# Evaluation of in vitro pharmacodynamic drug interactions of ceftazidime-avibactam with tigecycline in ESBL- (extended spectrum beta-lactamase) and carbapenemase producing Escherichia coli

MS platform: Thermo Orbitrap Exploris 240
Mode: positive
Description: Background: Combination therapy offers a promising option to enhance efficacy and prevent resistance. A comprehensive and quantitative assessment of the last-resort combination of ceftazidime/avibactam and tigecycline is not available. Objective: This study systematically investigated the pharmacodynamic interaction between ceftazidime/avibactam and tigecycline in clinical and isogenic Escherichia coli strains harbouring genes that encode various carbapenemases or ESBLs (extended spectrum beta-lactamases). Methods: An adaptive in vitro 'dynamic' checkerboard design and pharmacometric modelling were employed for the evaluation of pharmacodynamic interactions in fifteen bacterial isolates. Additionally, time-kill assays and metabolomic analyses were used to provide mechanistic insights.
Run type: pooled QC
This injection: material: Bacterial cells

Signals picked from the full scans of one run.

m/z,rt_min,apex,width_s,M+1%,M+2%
539.3180,4.37,5.5e6,22,-,-
229.1760,4.37,1.1e6,8,-,-
228.4187,4.37,1.0e6,6,-,-
346.2331,4.37,8.2e5,12,-,-
229.1668,4.39,2.6e6,15,-,-
742.4696,4.39,1.9e6,15,50,-
214.1185,4.39,1.2e6,10,-,-
607.3803,4.39,8.7e5,11,33,-
698.4436,4.40,2.1e6,16,35,-
229.1694,4.40,1.9e6,15,-,-
334.1792,4.40,1.3e6,11,-,-
552.2784,4.40,1.1e6,18,-,-
181.0970,4.40,9.8e5,10,-,-
562.3257,4.40,8.6e5,10,-,-
492.2786,4.40,5.9e5,22,-,-
530.3541,4.42,1.7e6,33,-,-
540.3215,4.42,1.6e6,22,25,-
244.1926,4.42,7.6e5,9,-,-
229.1641,4.43,3.8e6,10,-,-
242.1778,4.43,8.7e5,8,-,-
611.3750,4.43,6.4e5,12,-,-
620.3641,4.45,7.1e5,21,-,-
393.2211,4.45,6.5e5,17,-,-
225.1598,4.46,3.4e6,11,16,-
711.4751,4.46,1.7e6,9,30,-
243.1831,4.46,1.5e6,11,-,-
591.3525,4.46,5.8e5,11,-,-
562.3817,4.46,5.5e5,11,-,-
297.1552,4.46,5.2e5,10,-,-
633.3951,4.46,5.2e5,6,-,-
358.2081,4.48,1.4e6,10,19,-
755.5014,4.48,1.2e6,11,43,-
559.3803,4.48,1.1e6,12,-,-
417.2162,4.49,2.0e6,15,23,-
212.0739,4.49,1.4e6,17,-,-
221.0919,4.49,1.1e6,18,-,-
229.1802,4.49,5.2e5,6,-,-
561.3682,4.51,5.6e6,29,-,-
173.1283,4.51,3.9e6,14,8,-
543.3857,4.51,6.4e5,12,-,-
527.3070,4.51,6.0e5,10,52,-
201.1232,4.53,4.6e6,12,10,-
663.4277,4.53,2.4e6,10,37,-
229.2029,4.53,1.9e6,14,-,-
158.0963,4.53,1.5e6,9,-,-
299.1598,4.53,1.2e6,8,-,-
701.4428,4.53,6.0e5,22,-,-
183.0915,4.53,4.9e5,6,-,-
87.0996,4.54,2.9e6,10,-,-
392.2177,4.54,2.1e6,21,-,-
214.0862,4.54,1.6e6,10,15,-
173.1395,4.56,6.1e5,10,-,-
685.4093,4.56,5.5e5,19,-,-
172.1062,4.57,3.3e6,6,-,-
473.2964,4.57,3.0e6,20,28,-
508.2524,4.57,7.5e5,17,-,-
732.4281,4.57,5.1e5,10,-,-
130.0973,4.59,7.1e5,7,-,-
433.2440,4.59,7.1e5,16,-,-
243.1336,4.59,5.1e5,27,-,-
116.0704,4.60,5.4e6,16,-,-
423.2598,4.60,2.9e6,29,25,-
626.3749,4.60,2.4e6,12,41,-
546.3491,4.60,2.2e6,48,-,-
287.1711,4.60,1.8e6,20,-,-
302.2070,4.60,1.6e6,17,-,-
103.0541,4.62,1.6e6,5,-,-
136.0756,4.62,1.0e6,13,-,-
297.1263,4.62,5.8e5,17,-,-
523.3119,4.63,3.3e6,11,33,-
589.3222,4.63,1.5e6,11,29,-
562.3698,4.63,1.2e6,32,-,-
72.0806,4.63,9.4e5,16,-,-
333.1207,4.63,7.6e5,12,-,-
136.0747,4.63,7.3e5,14,-,-
443.2497,4.63,7.0e5,16,-,-
86.0980,4.63,5.6e5,7,-,-
278.1383,4.63,5.3e5,10,-,-
229.1484,4.65,2.2e6,17,-,-
166.0820,4.65,1.4e6,7,-,-
564.3384,4.65,1.2e6,14,40,-
116.0705,4.67,5.5e6,7,7,-
311.1023,4.67,4.9e6,10,25,-
207.0875,4.67,1.2e6,12,-,-
296.1621,4.67,6.4e5,13,-,-
166.0812,4.68,3.8e6,11,-,-
557.2962,4.68,2.5e6,10,30,-
542.3541,4.68,1.2e6,23,-,-
263.1179,4.68,8.9e5,13,-,-
666.3329,4.68,7.3e5,8,-,-
355.2029,4.68,6.1e5,27,-,-
547.3524,4.68,6.0e5,39,-,-
317.1467,4.68,5.9e5,9,-,-
315.2104,4.68,5.4e5,25,-,-
596.3549,4.70,1.5e6,10,-,-
523.2391,4.70,9.8e5,15,-,-
612.3054,4.70,8.6e5,32,-,-
416.2582,4.70,5.8e5,22,-,-
477.2722,4.70,5.6e5,7,-,-
103.0541,4.71,3.2e6,6,-,-
187.1439,4.71,2.7e6,15,16,-
236.0916,4.71,7.1e5,13,-,-
118.0649,4.71,5.3e5,16,-,-
314.2071,4.73,2.4e6,27,-,-
150.0628,4.73,7.8e5,10,-,-
229.2023,4.73,5.5e5,17,-,-
87.0997,4.74,3.3e6,11,-,-
288.1485,4.74,2.1e6,11,-,-
333.1440,4.74,1.0e6,9,-,-
600.3229,4.74,1.0e6,25,36,-
595.2753,4.74,1.0e6,9,-,-
561.2909,4.74,9.9e5,10,-,-
586.3074,4.74,6.4e5,16,-,-
370.1735,4.76,4.6e6,21,32,-
131.0490,4.76,2.8e6,15,15,-
354.1995,4.76,2.7e6,24,-,-
126.1007,4.76,2.0e6,15,-,-
620.2915,4.76,8.1e5,7,-,-
107.0490,4.76,7.9e5,18,-,-
471.2919,4.76,7.4e5,26,-,-
149.0595,4.77,5.4e6,16,-,-
70.0650,4.77,5.3e6,19,-,-
166.0897,4.77,4.0e6,14,-,-
192.1018,4.77,3.4e6,20,-,-
103.0541,4.77,3.4e6,6,-,-
285.1206,4.77,3.1e6,13,17,-
576.3383,4.77,2.4e6,14,-,-
65.7851,4.77,2.1e6,18,-,-
190.0860,4.77,1.9e6,14,-,-
166.0920,4.77,1.6e6,13,-,-
302.0978,4.77,6.9e5,16,-,-
245.1282,4.77,6.6e5,14,-,-
452.2497,4.77,5.9e5,21,-,-
166.0817,4.79,4.1e6,12,-,-
167.0833,4.79,2.1e6,15,-,-
537.2548,4.79,2.1e6,17,42,-
228.4181,4.79,1.3e6,7,-,-
166.0565,4.79,1.3e6,10,-,-
166.1141,4.79,8.1e5,9,-,-
171.1029,4.79,5.2e5,11,-,-
263.0814,4.81,1.9e6,12,18,-
268.1328,4.81,1.7e6,18,-,-
120.0778,4.81,9.0e5,7,-,-
491.2858,4.82,5.7e6,17,30,-
301.0945,4.82,3.6e6,14,-,-
263.1978,4.82,2.0e6,11,-,-
178.0861,4.82,1.1e6,11,-,-
263.1585,4.82,9.5e5,13,-,-
634.3071,4.82,9.1e5,28,-,-
577.3415,4.82,7.6e5,19,-,-
65.7845,4.82,7.3e5,18,-,-
547.2521,4.82,6.7e5,10,-,-
166.0767,4.82,6.1e5,19,-,-
305.3027,4.82,5.5e5,8,-,-
305.1736,4.84,3.0e6,11,-,-
509.2386,4.84,1.8e6,9,32,-
251.1364,4.84,1.2e6,26,-,-
263.1220,4.84,1.1e6,19,-,-
267.1102,4.84,8.0e5,14,-,-
122.0962,4.84,7.8e5,35,-,-
157.0970,4.84,5.6e5,15,-,-
247.1075,4.85,5.5e6,14,20,-
263.1532,4.85,1.9e6,13,-,-
232.1159,4.85,1.5e6,8,-,-
166.0933,4.85,9.7e5,6,-,-
481.2652,4.85,8.9e5,10,-,-
513.2677,4.85,6.1e5,11,-,-
516.3385,4.88,2.8e6,15,31,-
610.3549,4.88,2.7e6,17,35,-
580.3334,4.88,2.0e6,35,-,-
193.1051,4.88,6.6e5,19,-,-
636.3590,4.88,5.5e5,25,-,-
285.0633,4.88,5.1e5,10,-,-
468.2810,4.88,4.9e5,20,-,-
132.0983,4.90,3.3e6,8,-,-
214.0861,4.90,1.2e6,10,-,-
105.0697,4.90,1.1e6,16,-,-
352.1629,4.90,7.8e5,19,-,-
158.0963,4.91,9.3e5,8,-,-
326.1473,4.93,2.5e6,10,19,-
256.1660,4.93,1.8e6,18,-,-
228.4164,4.93,1.2e6,27,-,-
256.1893,4.93,7.6e5,7,-,-
648.3104,4.93,7.1e5,13,-,-
288.1914,4.94,5.2e6,15,20,-
197.1283,4.94,1.3e6,11,-,-
310.1734,4.94,1.1e6,11,-,-
599.3255,4.94,6.3e5,18,-,-
388.1976,4.94,6.1e5,8,-,-
489.2549,4.94,6.0e5,15,-,-
257.1739,4.96,3.7e6,9,11,-
503.2706,4.96,3.1e6,16,34,-
143.1177,4.96,6.4e5,10,-,-
608.3645,4.96,6.1e5,17,56,-
64.0445,4.96,6.0e5,7,-,-
409.2160,4.96,5.9e5,16,-,-
291.1336,4.98,1.2e6,10,-,-
371.2650,4.98,7.9e5,8,-,-
440.2137,4.98,7.6e5,14,-,-
373.2554,4.98,6.3e5,7,-,-
